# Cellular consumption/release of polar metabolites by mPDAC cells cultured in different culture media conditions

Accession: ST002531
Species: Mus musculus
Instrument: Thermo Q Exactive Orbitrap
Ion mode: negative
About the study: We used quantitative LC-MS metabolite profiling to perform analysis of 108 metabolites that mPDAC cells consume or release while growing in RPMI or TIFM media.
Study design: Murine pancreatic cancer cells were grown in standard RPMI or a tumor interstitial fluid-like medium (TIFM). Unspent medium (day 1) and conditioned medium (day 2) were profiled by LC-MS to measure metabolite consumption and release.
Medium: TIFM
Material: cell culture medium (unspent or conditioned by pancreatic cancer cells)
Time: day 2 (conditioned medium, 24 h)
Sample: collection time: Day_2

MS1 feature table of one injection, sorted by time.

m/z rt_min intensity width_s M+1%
134.974 2.96 2.7e4 33 -
307.122 2.96 2.6e4 13 -
178.052 2.98 5.1e4 18 -
194.942 2.98 2.2e4 35 -
252.886 3.00 5.5e4 33 -
270.891 3.00 3.0e4 28 -
423.927 3.00 2.8e4 10 -
196.912 3.00 2.7e4 41 -
197.905 3.00 2.0e4 30 -
196.905 3.02 8.3e4 45 -
254.884 3.02 5.6e4 35 -
104.004 3.02 2.2e4 17 -
277.966 3.04 3.1e4 11 -
499.153 3.04 2.5e4 33 -
76.971 3.10 1.1e5 15 -
423.943 3.14 2.6e4 11 -
197.105 3.16 1.1e5 12 -
115.005 3.16 3.6e4 38 -
637.933 3.16 2.2e4 8 -
86.000 3.18 3.8e4 65 -
75.015 3.20 4.2e4 13 -
380.909 3.20 3.0e4 35 -
188.988 3.22 5.9e4 19 -
75.000 3.22 2.2e4 13 -
334.983 3.26 2.1e4 5 -
163.989 3.32 2.2e4 41 -
502.850 3.32 2.1e4 16 -
540.835 3.32 2.0e4 13 -
75.012 3.34 1.5e5 25 -
159.479 3.34 3.1e4 22 -
334.949 3.34 2.1e4 7 -
75.003 3.36 7.3e4 17 -
115.922 3.36 3.2e4 38 -
523.371 3.36 2.1e4 17 -
152.004 3.38 4.6e4 19 -
124.008 3.40 1.4e5 18 -
164.985 3.40 3.5e4 34 -
336.330 3.40 3.5e4 29 -
165.042 3.40 2.4e4 19 -
132.924 3.42 2.3e5 82 -
75.016 3.42 6.4e4 11 -
127.012 3.42 3.1e4 13 -
182.962 3.42 2.4e4 7 -
109.997 3.42 2.0e4 10 -
163.114 3.44 1.2e5 31 -
133.925 3.44 4.0e4 7 -
281.251 3.44 3.5e4 23 -
75.017 3.44 3.2e4 8 -
115.077 3.46 1.3e5 6 -
143.109 3.46 1.2e5 16 10
154.089 3.46 1.1e5 12 -
149.062 3.46 4.5e4 7 -
91.023 3.46 4.1e4 16 -
171.104 3.46 2.3e4 14 -
108.997 3.48 2.3e5 21 -
76.971 3.48 1.1e5 21 -
132.930 3.48 4.4e4 6 -
201.078 3.48 3.4e4 11 -
285.129 3.48 2.9e4 6 -
116.935 3.48 2.8e4 7 -
104.004 3.48 2.1e4 11 -
211.099 3.48 2.1e4 13 -
164.037 3.48 2.0e4 22 -
135.046 3.50 1.7e5 5 -
164.048 3.50 1.4e5 6 20
147.013 3.50 1.4e5 6 -
131.072 3.50 1.1e5 6 -
217.110 3.50 5.8e4 6 -
125.901 3.50 4.7e4 8 -
372.159 3.50 4.3e4 7 -
165.057 3.50 3.1e4 7 -
405.162 3.50 3.0e4 5 -
202.110 3.50 2.8e4 5 -
85.005 3.50 2.6e4 22 -
261.136 3.50 2.4e4 8 -
226.020 3.50 2.3e4 7 -
213.079 3.50 2.2e4 6 -
206.051 3.50 2.2e4 6 -
668.012 3.50 2.1e4 6 -
199.009 3.50 2.0e4 17 -
307.122 3.52 1.4e5 7 -
101.062 3.52 7.1e4 6 -
309.104 3.52 7.0e4 7 -
192.068 3.52 6.7e4 5 -
171.068 3.52 6.1e4 8 -
158.084 3.52 5.1e4 10 -
157.052 3.52 4.7e4 8 -
233.069 3.52 4.3e4 7 -
178.967 3.52 4.1e4 7 -
99.010 3.52 3.6e4 10 -
143.073 3.52 3.3e4 14 -
122.039 3.52 3.1e4 6 -
157.088 3.52 3.0e4 10 -
123.057 3.52 3.0e4 7 -
185.083 3.52 2.9e4 8 -
187.063 3.52 2.8e4 8 -
169.052 3.52 2.5e4 8 -
175.099 3.52 2.4e4 12 -
137.968 3.52 2.4e4 11 -
185.047 3.52 2.4e4 10 -
407.035 3.52 2.3e4 8 -
479.218 3.52 2.1e4 6 -
159.068 3.54 5.7e4 7 -
133.088 3.54 5.2e4 6 -
162.904 3.54 5.2e4 7 -
215.116 3.54 3.6e4 6 -
189.115 3.54 3.4e4 6 -
164.901 3.54 3.2e4 10 -
423.941 3.54 2.8e4 16 -
277.062 3.54 2.6e4 10 -
321.012 3.54 2.6e4 7 -
192.992 3.54 2.6e4 5 -
203.094 3.54 2.2e4 11 -
161.083 3.54 2.2e4 8 -
207.118 3.54 2.0e4 7 -
133.993 3.56 8.0e4 8 -
285.075 3.56 4.2e4 6 -
194.078 3.56 3.3e4 8 -
423.955 3.56 3.0e4 8 -
346.092 3.56 2.8e4 7 -
128.019 3.56 2.1e4 5 -
304.081 3.58 4.7e4 8 -
149.029 3.58 2.5e4 7 -
193.053 3.58 2.2e4 14 -
188.037 3.60 1.0e5 8 22
76.971 3.60 1.0e5 11 -
144.917 3.60 2.6e4 19 -
143.917 3.62 1.9e5 22 -
130.932 3.62 5.9e4 23 -
116.935 3.62 4.9e4 14 -
150.067 3.62 3.9e4 10 -
216.832 3.62 3.3e4 13 -
293.109 3.62 2.4e4 13 -
368.024 3.62 2.4e4 8 -
107.935 3.64 1.3e5 19 -
125.901 3.64 1.1e5 18 -
214.834 3.64 9.4e4 13 -
127.898 3.64 8.8e4 18 -
662.399 3.64 2.1e4 20 -
194.870 3.66 1.6e5 11 -
196.869 3.66 1.2e5 13 -
114.937 3.66 9.3e4 18 -
203.836 3.66 7.0e4 12 -
205.834 3.66 6.7e4 11 -
75.007 3.66 6.6e4 22 -
169.851 3.66 4.7e4 23 -
132.869 3.66 4.2e4 17 -
167.853 3.66 3.3e4 23 -
198.867 3.66 3.0e4 11 -
360.891 3.66 2.5e4 27 -
207.109 3.66 2.1e4 12 -
195.062 3.68 9.7e4 10 -
212.837 3.68 7.2e4 13 -
117.057 3.68 6.2e4 18 -
423.935 3.68 2.9e4 11 -
207.832 3.68 2.7e4 8 -
637.896 3.68 2.1e4 7 -
134.866 3.70 3.5e4 19 -
242.015 3.72 9.7e4 11 -
173.047 3.72 2.8e4 13 -
114.903 3.72 2.6e4 12 -
75.012 3.76 4.7e4 6 -
187.907 3.76 3.3e4 19 -
229.041 3.76 2.9e4 10 -
180.071 3.78 3.1e4 7 -
141.925 3.78 2.6e4 10 -
206.050 3.80 4.7e4 13 -
101.025 3.82 4.5e4 13 -
162.962 3.82 3.1e4 23 -
194.015 3.82 2.9e4 23 -
298.959 3.84 1.4e5 11 -
176.040 3.84 1.2e5 12 9
320.898 3.84 4.0e4 103 -
126.988 3.84 3.1e4 10 -
423.938 3.84 2.6e4 19 -
114.021 3.86 4.3e4 18 -
376.937 3.86 2.7e4 10 -
76.971 3.88 1.1e5 17 -
174.024 3.88 5.7e4 15 -
169.001 3.88 3.0e4 16 -
205.093 3.88 2.7e4 13 -
104.004 3.88 2.1e4 12 -
153.983 3.92 2.0e5 12 -
379.146 3.92 3.5e4 16 -
139.078 3.92 3.4e4 15 -
115.005 3.92 2.9e4 27 -
248.082 3.92 2.6e4 12 -
327.950 3.92 2.3e4 10 -
257.927 3.92 2.2e4 91 -
357.035 3.94 4.2e4 12 -
159.031 3.94 2.1e4 11 -
141.925 3.98 3.5e4 9 -
485.137 3.98 2.8e4 27 -
184.063 4.00 3.4e4 22 -
191.058 4.02 6.5e4 16 -
124.008 4.04 1.3e5 6 -
152.004 4.04 7.6e4 5 -
192.090 4.04 4.7e4 13 -
166.019 4.04 3.9e4 6 -
277.966 4.04 3.8e4 41 -
115.077 4.04 3.1e4 15 -
294.906 4.04 2.0e4 90 -
87.046 4.06 5.8e4 15 -
159.068 4.06 5.7e4 27 -
334.955 4.06 2.1e4 6 -
147.067 4.09 1.1e5 12 -
228.934 4.09 4.1e4 106 -
138.068 4.09 3.8e4 15 -
168.068 4.09 2.1e4 17 -
151.008 4.09 2.1e4 11 -
267.093 4.11 2.4e5 13 13
227.069 4.11 4.4e4 12 -
138.057 4.11 2.3e4 18 -
76.971 4.15 1.1e5 12 -
159.478 4.15 3.4e4 18 -
144.068 4.15 2.4e4 15 -
133.043 4.15 2.1e4 17 -
137.037 4.17 2.4e5 12 11
220.938 4.17 4.1e4 171 -
297.920 4.17 2.4e4 44 -
428.841 4.17 2.0e4 19 -
193.102 4.19 3.5e4 22 -
116.961 4.19 2.1e4 45 -
307.959 4.21 5.8e4 12 -
145.052 4.21 4.5e4 22 -
337.901 4.23 3.6e4 23 -
115.005 4.23 2.9e4 12 -
227.999 4.23 2.0e4 12 -
366.002 4.25 6.9e4 17 -
119.977 4.25 2.3e4 12 -
357.104 4.29 4.0e4 13 -
163.092 4.29 3.3e4 12 -
194.047 4.31 8.3e4 11 -
115.034 4.31 3.2e4 13 -
185.966 4.31 2.6e4 44 -
175.009 4.31 2.4e4 15 -
208.936 4.33 7.2e4 80 -
284.988 4.33 5.1e4 12 -
172.996 4.33 3.8e4 13 -
195.004 4.33 3.7e4 12 -
166.995 4.33 3.1e4 17 -
204.915 4.33 2.0e4 71 -
112.018 4.35 1.3e5 11 -
76.971 4.35 1.0e5 5 -
78.920 4.35 4.6e4 15 -
80.917 4.35 3.5e4 29 -
213.014 4.35 3.2e4 27 -
637.906 4.35 3.0e4 47 -
334.964 4.35 2.2e4 8 -
151.014 4.37 8.5e4 13 -
188.418 4.37 2.0e4 13 -
111.032 4.39 5.8e4 8 -
133.003 4.39 3.3e4 12 -
111.012 4.39 2.8e4 12 -
212.004 4.41 8.2e4 13 -
207.089 4.41 6.7e4 12 -
94.978 4.41 3.5e4 18 -
137.942 4.43 3.7e4 28 -
131.495 4.43 2.3e4 12 -
76.971 4.45 1.1e5 11 -
423.933 4.45 3.8e4 11 -
104.004 4.45 2.5e4 24 -
662.401 4.45 2.0e4 19 -
637.892 4.47 2.8e4 36 -
183.029 4.47 2.3e4 15 -
95.981 4.49 1.9e5 22 -
136.992 4.49 4.3e4 13 -
141.925 4.49 4.3e4 76 -
159.475 4.49 3.4e4 7 -
179.036 4.49 2.8e4 19 -
197.825 4.49 2.0e4 6 -
77.015 4.51 4.5e4 11 -
115.005 4.51 3.4e4 25 -
188.067 4.51 3.4e4 22 -
139.977 4.51 3.1e4 94 -
378.035 4.51 2.6e4 17 -
137.968 4.51 2.0e4 62 -
335.014 4.53 7.4e4 13 -
144.050 4.55 1.8e5 17 -
181.102 4.55 1.4e5 17 -
281.111 4.55 7.0e4 16 -
423.959 4.55 2.8e4 8 -
135.946 4.59 6.1e4 105 -
415.981 4.59 3.9e4 13 -
159.479 4.59 3.3e4 12 -
125.901 4.59 3.0e4 23 -
411.093 4.61 6.8e4 109 -
274.883 4.61 4.8e4 94 -
144.031 4.61 3.6e4 29 -
414.879 4.61 3.5e4 76 -
104.004 4.61 2.4e4 10 -
115.077 4.61 2.0e4 49 -
137.988 4.63 2.1e4 10 -
186.042 4.65 2.2e4 17 -
351.863 4.67 2.5e4 41 -
753.656 4.67 2.3e4 27 -
232.927 4.69 9.6e4 58 -
310.905 4.69 4.6e4 30 -
358.883 4.69 3.0e4 38 -
335.905 4.71 2.9e4 50 -
145.985 4.71 2.7e4 82 -
188.941 4.73 7.4e4 113 -
159.476 4.73 3.4e4 42 -
252.886 4.75 6.9e4 54 -
277.966 4.75 4.8e4 40 -
115.922 4.75 2.7e4 35 -
159.471 4.75 2.6e4 11 -
76.971 4.79 1.4e5 16 -
77.015 4.81 5.8e4 7 -
116.026 4.81 2.8e4 11 -
334.983 4.81 2.3e4 10 -
93.010 4.83 2.2e4 21 -
90.020 4.85 1.9e5 15 -
118.034 4.85 5.4e4 13 -
389.095 4.85 4.7e4 19 -
139.065 4.87 2.0e5 16 -
280.117 4.87 2.3e4 11 -
398.876 4.89 2.4e4 42 -
336.901 4.91 9.9e4 93 -
184.970 4.91 4.1e4 112 -
94.985 4.91 3.3e4 22 -
134.062 4.91 2.7e4 15 -
242.963 4.91 2.5e4 22 -
540.835 4.91 2.1e4 50 -
131.036 4.95 3.8e4 25 -
159.476 4.95 3.2e4 10 -
104.004 4.95 2.1e4 12 -
174.956 4.97 6.4e4 61 -
206.952 4.97 2.2e4 29 -
284.943 4.99 9.0e4 11 -
254.884 4.99 8.3e4 54 -
132.013 4.99 7.5e4 14 -
185.014 4.99 6.3e4 13 -
197.960 4.99 3.1e4 169 -
115.005 4.99 3.1e4 26 -
662.391 4.99 2.2e4 37 -
233.976 5.01 2.4e4 51 -
405.013 5.03 2.7e4 8 -
112.972 5.03 2.0e4 12 -
104.004 5.05 2.1e4 13 -
423.934 5.07 3.6e4 10 -
236.955 5.09 3.1e4 19 -
235.956 5.11 2.4e5 20 -
160.009 5.11 9.0e4 13 -
231.046 5.11 5.4e4 17 -
83.037 5.11 4.0e4 13 -
194.942 5.11 2.6e4 64 -
210.933 5.13 3.0e4 20 -
113.050 5.13 2.6e4 13 -
122.026 5.13 2.4e4 32 -
321.083 5.13 2.0e4 19 -
281.101 5.15 1.0e5 12 -
298.916 5.15 8.7e4 168 -
322.080 5.15 6.3e4 19 -
313.934 5.15 3.7e4 18 -
159.473 5.15 3.7e4 36 -
226.132 5.15 2.2e4 12 -
76.971 5.17 1.4e5 30 -
400.058 5.17 9.3e4 15 18
399.061 5.17 2.3e4 17 -
437.218 5.17 2.0e4 16 -
115.922 5.19 2.7e4 48 -
250.040 5.19 2.5e4 19 -
237.952 5.19 2.2e4 17 -
392.072 5.21 1.1e5 20 19
149.048 5.21 5.3e4 17 -
148.045 5.21 2.8e4 11 -
401.102 5.21 2.6e4 20 -
116.075 5.23 2.3e4 8 -
134.037 5.25 6.5e4 17 -
94.984 5.25 4.8e4 20 -
240.087 5.25 2.1e4 15 -
115.005 5.27 3.9e4 19 -
334.899 5.27 2.4e4 12 -
129.020 5.29 7.2e4 20 -
256.921 5.31 1.4e5 11 -
260.062 5.31 2.1e4 12 -
82.955 5.33 2.5e5 13 -
338.040 5.33 1.6e5 25 11
84.952 5.33 8.1e4 13 -
462.177 5.33 6.2e4 13 -
258.918 5.33 4.6e4 8 -
637.883 5.33 2.9e4 31 -
145.025 5.35 8.2e4 18 -
423.936 5.35 4.3e4 8 -
416.018 5.35 2.2e4 14 -
153.088 5.37 5.8e4 17 -
125.901 5.41 2.7e4 19 -
227.999 5.43 4.5e4 17 -
85.013 5.43 3.9e4 49 -
438.979 5.43 3.8e4 19 -
88.041 5.43 2.6e4 31 -
243.082 5.43 2.6e4 26 -
244.061 5.43 2.5e4 29 -
325.993 5.43 2.0e4 22 -
322.991 5.45 1.8e5 22 -
265.046 5.45 1.6e5 18 -
76.971 5.45 1.5e5 10 -
361.001 5.45 1.3e5 17 16
135.069 5.45 1.2e5 14 -
